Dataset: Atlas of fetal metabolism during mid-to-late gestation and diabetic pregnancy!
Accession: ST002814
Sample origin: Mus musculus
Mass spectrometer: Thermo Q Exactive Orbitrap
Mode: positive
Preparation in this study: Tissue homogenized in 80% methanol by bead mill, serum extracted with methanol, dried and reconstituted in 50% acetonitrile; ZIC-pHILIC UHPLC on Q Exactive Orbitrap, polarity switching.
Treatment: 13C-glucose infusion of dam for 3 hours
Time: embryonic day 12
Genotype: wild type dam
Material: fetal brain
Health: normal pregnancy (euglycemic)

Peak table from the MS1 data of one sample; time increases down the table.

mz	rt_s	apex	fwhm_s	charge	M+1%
212.1269	505	1.8e5	25	-	-
606.1426	505	1.0e5	16	-	-
455.0737	505	6.5e4	19	-	-
230.1392	505	6.0e4	270	-	-
345.0793	505	4.2e4	12	-	-
212.0691	505	3.8e4	25	-	-
508.1065	505	3.2e4	16	-	-
185.1047	505	3.1e4	19	-	-
347.1657	505	2.7e4	19	-	-
322.0359	505	2.6e4	12	-	-
173.0802	505	2.4e4	60	-	-
256.0935	505	2.3e4	22	-	-
290.2676	505	1.9e4	122	-	-
275.0375	505	1.5e4	16	-	-
211.9629	508	2.4e5	13	-	-
360.1483	508	2.4e5	28	1	14
325.0417	508	2.4e5	19	1	19
212.0343	508	2.3e5	22	-	-
845.1470	508	1.6e5	13	1	19
483.0440	508	1.5e5	16	-	-
300.0370	508	1.5e5	28	-	-
212.0510	508	1.4e5	19	-	-
212.0223	508	1.2e5	9	-	-
343.1216	508	1.1e5	22	-	-
216.0134	508	1.1e5	25	-	-
260.0521	508	9.9e4	22	-	-
317.0634	508	9.8e4	28	-	-
212.0009	508	9.5e4	19	-	-
656.0945	508	8.5e4	13	-	-
318.0474	508	6.4e4	31	-	-
282.0267	508	6.2e4	22	-	-
342.0681	508	6.1e4	19	-	-
442.1319	508	5.0e4	9	-	-
536.0768	508	4.8e4	16	-	-
867.1290	508	4.0e4	13	-	-
70.4564	508	3.6e4	13	-	-
267.0811	508	3.5e4	25	-	-
248.1690	508	2.6e4	151	-	-
83.0607	508	2.6e4	38	-	-
131.1063	508	2.6e4	131	-	-
